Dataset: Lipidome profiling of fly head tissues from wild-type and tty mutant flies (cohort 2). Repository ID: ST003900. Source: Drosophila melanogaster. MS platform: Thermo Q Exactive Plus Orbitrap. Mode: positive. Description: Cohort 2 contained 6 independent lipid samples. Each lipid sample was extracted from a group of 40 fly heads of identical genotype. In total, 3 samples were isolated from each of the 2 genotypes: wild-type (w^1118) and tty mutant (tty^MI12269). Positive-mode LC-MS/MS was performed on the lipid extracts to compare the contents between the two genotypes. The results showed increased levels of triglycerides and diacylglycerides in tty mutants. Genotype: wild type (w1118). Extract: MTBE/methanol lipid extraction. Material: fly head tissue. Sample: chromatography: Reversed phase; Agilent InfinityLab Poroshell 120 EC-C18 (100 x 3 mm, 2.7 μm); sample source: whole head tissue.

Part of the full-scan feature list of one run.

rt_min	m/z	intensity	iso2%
13.99	754.535	3.2e5	-
13.99	616.489	1.7e5	-
14.00	591.498	5.3e5	-
14.00	800.615	4.0e5	-
14.00	587.520	3.0e5	-
14.00	586.516	2.6e5	-
14.00	679.545	1.5e5	-
14.00	340.292	1.5e5	-
14.00	803.600	1.5e5	-
14.00	660.555	1.4e5	-
14.00	692.618	1.3e5	-
14.01	636.556	5.6e5	-
14.01	678.603	4.2e5	-
14.01	1177.955	3.7e5	-
14.01	772.522	3.6e5	-
14.01	741.577	2.2e5	-
14.01	784.512	1.4e5	-
14.01	548.530	1.4e5	-
14.02	594.581	1.0e6	-
14.02	897.295	4.1e5	-
14.02	630.457	3.6e5	-
14.02	747.607	3.0e5	-
14.02	736.542	3.0e5	-
14.02	792.550	1.8e5	-
14.02	917.740	1.8e5	-
14.02	683.349	1.6e5	-
14.02	754.573	1.4e5	-
14.04	726.540	1.0e6	-
14.04	756.633	8.4e5	17
14.04	685.435	8.2e5	-
14.04	707.406	6.0e5	-
14.04	624.235	5.0e5	-
14.04	679.606	2.1e5	-
14.04	576.571	1.6e5	-
14.04	721.505	1.4e5	-
14.05	573.487	1.0e6	-
14.05	708.511	6.1e5	-
14.05	601.479	4.6e5	-
14.05	778.615	3.6e5	-
14.05	637.559	2.5e5	-
14.05	1153.007	1.7e5	-
14.05	779.593	1.4e5	-
14.05	590.550	1.3e5	-
14.06	597.528	6.5e5	-
14.06	611.533	3.5e5	-
14.07	586.540	1.6e5	-
14.07	778.589	2.0e5	-
14.08	588.532	1.1e6	-
14.08	653.655	4.8e5	-
14.08	791.624	3.5e5	-
14.08	1179.022	2.3e5	-
14.09	541.482	3.6e5	-
14.09	802.347	2.0e5	-
14.09	767.583	1.4e5	-
14.09	938.800	1.3e5	-
14.11	572.488	9.8e5	-
14.11	617.513	8.3e5	-
14.11	774.627	5.0e5	-
14.11	704.617	4.7e5	-
14.11	625.236	2.2e5	-
14.11	819.684	2.2e5	-
14.11	722.560	2.1e5	-
14.11	743.577	1.4e5	-
14.12	817.678	1.2e6	-
14.12	810.598	1.2e6	-
14.12	655.469	1.1e6	-
14.12	589.535	6.0e5	-
14.12	564.467	4.6e5	-
14.12	590.558	2.3e5	-
14.12	667.670	2.0e5	-
14.12	833.672	1.9e5	-
14.12	560.539	1.7e5	-
14.12	777.619	1.5e5	-
14.12	589.521	1.4e5	-
14.12	1129.006	1.4e5	-
14.13	637.549	4.5e5	-
14.13	705.621	2.5e5	-
14.13	847.689	1.5e5	-
14.13	668.674	1.4e5	-
14.14	832.698	6.9e5	-
14.14	662.571	6.3e5	-
14.14	589.554	5.3e5	-
14.14	656.472	4.0e5	-
14.14	742.573	3.2e5	-
14.14	590.538	2.7e5	-
14.14	592.566	2.7e5	-
14.14	642.505	2.1e5	-
14.14	542.486	1.5e5	-
14.14	721.611	1.3e5	-
14.15	549.543	6.4e5	-
14.15	741.559	1.8e5	-
14.15	338.276	1.5e5	-
14.15	605.534	1.4e5	-
14.16	625.550	1.9e5	-
14.17	1155.022	7.5e5	37
14.17	811.600	5.8e5	-
14.17	1129.955	4.1e5	-
14.17	768.530	3.5e5	-
14.17	618.516	3.5e5	-
14.17	776.616	2.2e5	-
14.17	605.549	1.7e5	-
14.17	648.556	1.5e5	-
14.18	587.533	8.9e5	-
14.18	769.553	8.5e5	-
14.18	606.457	6.8e5	-
14.18	818.682	6.6e5	-
14.18	599.505	5.7e5	-
14.18	718.575	3.8e5	-
14.18	755.564	3.6e5	-
14.18	1179.970	2.9e5	-
14.18	943.756	2.1e5	-
14.18	640.587	2.0e5	-
14.18	614.562	1.5e5	-
14.18	598.530	1.5e5	-
14.18	970.775	1.5e5	-
14.18	608.467	1.3e5	-
14.18	550.546	1.3e5	-
14.18	749.548	1.3e5	-
14.18	949.695	1.3e5	-
14.19	699.360	9.3e5	-
14.19	672.486	1.6e5	-
14.19	908.678	1.6e5	-
14.19	579.438	1.3e5	-
14.20	604.506	1.5e5	-
14.20	831.694	1.2e6	-
14.20	551.494	7.2e5	-
14.20	719.606	5.4e5	-
14.20	568.566	4.5e5	-
14.20	761.218	4.1e5	-
14.20	668.618	4.1e5	-
14.20	794.601	3.8e5	-
14.20	592.489	2.1e5	-
14.20	833.704	1.7e5	-
14.20	628.587	1.4e5	-
14.20	628.531	1.4e5	-
14.20	944.759	1.3e5	-
14.21	700.363	3.7e5	-
14.21	726.399	2.7e5	-
14.21	490.425	2.6e5	-
14.21	704.315	1.8e5	-
14.21	607.461	1.4e5	-
14.21	656.582	1.3e5	-
14.21	686.505	1.3e5	-
14.23	718.294	3.2e5	-
14.23	603.459	2.5e5	-
14.23	1158.980	2.2e5	-
14.23	577.480	2.1e5	-
14.23	969.772	2.0e5	-
14.23	602.484	2.0e5	-
14.23	743.604	1.4e5	-
14.24	622.540	1.0e6	-
14.24	377.320	9.8e5	-
14.24	814.631	9.5e5	-
14.24	613.559	9.1e5	-
14.24	725.396	7.7e5	-
14.24	1183.993	7.1e5	-
14.24	774.537	6.4e5	-
14.24	312.261	5.0e5	-
14.24	902.720	3.3e5	-
14.24	573.528	3.2e5	-
14.24	537.487	2.9e5	-
14.24	671.482	2.6e5	-
14.24	719.577	2.6e5	-
14.24	590.545	2.5e5	-
14.24	691.564	2.4e5	-
14.24	561.487	2.1e5	-
14.24	656.609	2.0e5	-
14.24	770.555	1.7e5	-
14.24	626.525	1.5e5	-
14.24	700.376	1.4e5	-
14.24	607.451	1.3e5	-
14.25	552.497	1.4e5	-
14.26	593.513	1.1e6	-
14.26	572.524	7.9e5	-
14.26	613.548	6.4e5	-
14.26	632.472	5.7e5	-
14.26	815.635	5.0e5	-
14.26	707.578	3.0e5	-
14.26	1184.995	2.6e5	-
14.26	1181.038	2.5e5	-
14.26	836.613	1.4e5	-
14.26	329.005	1.3e5	-
14.26	786.527	1.3e5	-
14.27	565.566	2.1e5	-
14.27	907.675	2.1e5	-
14.27	682.624	1.3e5	-
14.28	728.640	2.0e5	-
14.29	627.496	3.7e5	-
14.29	640.577	1.9e5	-
14.29	338.277	1.7e5	-
14.29	586.505	1.3e5	-
14.30	727.627	5.1e5	-
14.30	594.516	4.5e5	-
14.30	629.475	4.4e5	-
14.30	580.566	4.0e5	-
14.30	666.603	2.4e5	-
14.30	1170.989	2.4e5	-
14.30	1196.001	2.0e5	-
14.30	780.576	2.0e5	-
14.30	964.816	1.4e5	-
14.30	633.466	1.3e5	-
14.30	698.501	1.3e5	-
14.30	1177.029	1.3e5	-
14.31	698.254	7.2e5	41
14.31	694.634	2.9e5	-
14.31	605.502	1.7e5	-
14.32	706.574	6.1e5	-
14.32	794.566	4.2e5	-
14.32	698.592	2.7e5	-
14.32	765.522	1.9e5	-
14.32	327.289	1.4e5	-
14.32	614.550	1.3e5	-
14.32	680.618	1.1e6	-
14.32	639.575	7.0e5	-
14.32	574.555	4.2e5	-
14.32	1169.986	2.4e5	-
14.32	467.409	1.8e5	-
14.33	697.498	2.4e5	-
14.33	644.520	2.2e5	-
14.33	633.476	1.3e5	-
14.33	602.548	1.3e5	-
14.33	742.618	1.3e5	-
14.33	692.618	1.3e5	-
14.34	563.503	5.8e5	-
14.34	651.566	1.4e5	-
14.35	602.522	4.0e5	-
14.35	720.649	1.9e5	-
14.35	829.653	1.6e5	-
14.35	598.452	1.4e5	-
14.36	337.273	5.9e5	-
14.36	665.590	4.7e5	-
14.36	337.104	3.7e5	-
14.36	745.592	2.9e5	-
14.36	833.604	2.3e5	-
14.36	655.490	1.9e5	-
14.36	604.578	1.9e5	-
14.37	570.547	3.6e5	-
14.37	564.506	3.0e5	-
14.37	749.589	2.1e5	-
14.37	748.620	1.6e5	-
14.37	581.513	1.5e5	-
14.37	449.432	1.3e5	-
14.37	432.885	1.3e5	-
14.38	601.519	7.9e5	-
14.38	720.543	2.3e5	-
14.38	723.515	1.6e5	-
14.39	664.587	1.0e6	-
14.39	619.529	4.3e5	-
14.39	745.620	2.2e5	-
14.39	828.649	2.1e5	-
14.39	834.608	1.6e5	-
14.39	657.485	8.6e5	-
14.39	706.634	7.2e5	-
14.39	971.787	6.6e5	-
14.39	711.380	2.5e5	-
14.39	651.538	2.1e5	-
14.39	571.550	1.4e5	-
14.39	633.616	1.3e5	-
14.40	639.564	3.2e5	-
14.40	776.553	2.0e5	-
14.42	616.563	8.1e5	-
14.42	629.511	6.7e5	-
14.42	650.535	4.0e5	-
14.42	972.791	3.9e5	-
14.42	707.637	3.2e5	-
14.42	966.832	2.5e5	-
14.42	724.608	2.3e5	-
14.42	774.636	1.7e5	-
14.42	738.623	1.4e5	-
14.42	441.297	1.3e5	-
14.42	831.667	1.3e5	-
14.42	701.611	1.3e5	-
14.43	735.436	9.1e5	-
14.43	625.559	6.6e5	-
14.43	406.279	4.4e5	-
14.43	997.803	1.5e5	-
14.45	576.571	6.0e5	-
14.45	740.392	2.0e5	-
14.45	859.725	1.7e5	-
14.45	600.520	5.1e5	-
14.45	552.506	4.8e5	-
14.45	681.686	4.2e5	-
14.45	732.554	3.5e5	-
14.45	588.546	2.7e5	-
14.45	700.608	2.6e5	-
14.45	748.584	1.7e5	-
14.45	626.561	1.4e5	-
14.45	857.683	1.3e5	-
14.46	366.263	2.4e5	-
14.46	930.751	1.9e5	-
14.46	803.572	1.6e5	-
14.47	935.707	2.4e5	-
14.47	569.513	1.5e5	-
14.48	551.503	1.2e6	-
14.48	775.603	9.0e5	-
14.48	634.488	5.7e5	-
14.48	592.499	5.3e5	-
14.48	782.593	4.1e5	-
14.48	772.273	3.1e5	49
14.48	1186.017	2.7e5	-
14.48	816.647	2.6e5	-
14.48	762.598	2.5e5	-
14.48	756.633	2.5e5	-
14.48	732.346	2.4e5	-
14.48	638.535	2.1e5	-
14.48	695.701	1.9e5	-
14.48	790.631	1.8e5	-
14.48	388.211	1.8e5	-
14.48	845.709	1.6e5	-
14.48	656.618	1.6e5	-
14.48	762.503	1.5e5	-
14.48	580.529	1.3e5	-
14.48	860.729	1.3e5	-
14.49	746.604	1.4e5	-
14.51	700.517	2.3e5	-
14.51	757.674	2.2e5	-
14.51	746.325	7.9e5	-
14.51	728.393	7.6e5	-
14.51	795.473	3.3e5	-
14.51	632.493	3.3e5	-
14.51	796.581	3.0e5	-
14.51	684.641	2.3e5	-
14.51	961.722	2.0e5	-
14.51	957.771	1.7e5	-
14.51	936.710	1.4e5	-
14.51	516.462	1.3e5	-
14.52	365.135	4.4e5	-
14.52	315.122	2.6e5	-
14.52	379.335	1.4e5	-
14.52	655.569	1.3e5	-
14.53	478.389	1.8e5	-
14.54	802.569	3.1e5	-
14.54	660.503	1.8e5	-
14.55	785.625	9.1e5	-
14.55	631.490	8.9e5	-
14.55	726.623	8.8e5	-
14.55	754.431	8.2e5	-
14.55	615.565	8.0e5	-
14.55	906.258	7.4e5	65
14.55	579.525	5.4e5	-
14.55	696.649	5.1e5	-
14.55	696.613	4.6e5	-
14.55	384.207	4.6e5	-
14.55	600.556	4.2e5	-
14.55	360.180	3.5e5	-
14.55	789.896	3.2e5	-
14.55	756.671	3.0e5	-
14.55	812.354	2.7e5	-
14.55	589.519	2.5e5	-
14.55	747.329	2.5e5	-
14.55	614.536	2.4e5	-
14.55	824.733	2.2e5	-
14.55	650.570	2.1e5	-
14.55	710.628	1.9e5	-
14.55	784.620	1.9e5	-
14.55	817.651	1.8e5	-
14.55	962.725	1.7e5	-
14.55	565.518	1.3e5	-
14.55	656.562	1.3e5	-
14.55	801.619	1.3e5	-
14.56	699.514	4.7e5	-
14.56	983.787	1.5e5	-
14.56	722.665	1.4e5	-
14.56	796.477	1.3e5	-
14.56	733.349	1.3e5	-
14.57	341.305	1.8e5	-
14.58	788.893	3.9e5	-
14.58	909.256	2.4e5	-
14.58	800.615	2.1e5	-
14.58	945.808	1.9e5	-
14.58	956.767	1.7e5	-
14.58	601.560	1.6e5	-
14.58	642.478	1.4e5	-
14.58	786.527	1.3e5	-
14.58	666.602	7.2e5	-
14.58	621.544	3.0e5	-
14.58	709.653	2.3e5	-
14.58	982.782	2.1e5	-
14.58	596.598	1.4e5	-
14.60	923.826	1.6e5	-
14.61	603.534	1.1e6	9
14.61	752.639	8.2e5	-
14.61	657.506	5.0e5	94
14.61	708.650	4.9e5	-
14.61	811.641	4.4e5	-
14.61	591.535	2.4e5	-
14.61	987.738	2.1e5	-
14.61	628.577	2.0e5	-
14.61	622.548	1.5e5	-
14.62	631.527	7.6e5	-
14.63	725.529	1.4e5	-
14.64	627.574	9.2e5	-
14.64	761.625	9.2e5	-
14.64	734.605	3.3e5	-
14.64	999.819	3.1e5	-
14.64	605.512	1.6e5	-
14.64	859.698	1.5e5	-
14.66	753.642	4.0e5	-
14.66	994.863	1.3e5	-
14.67	553.459	1.0e6	-
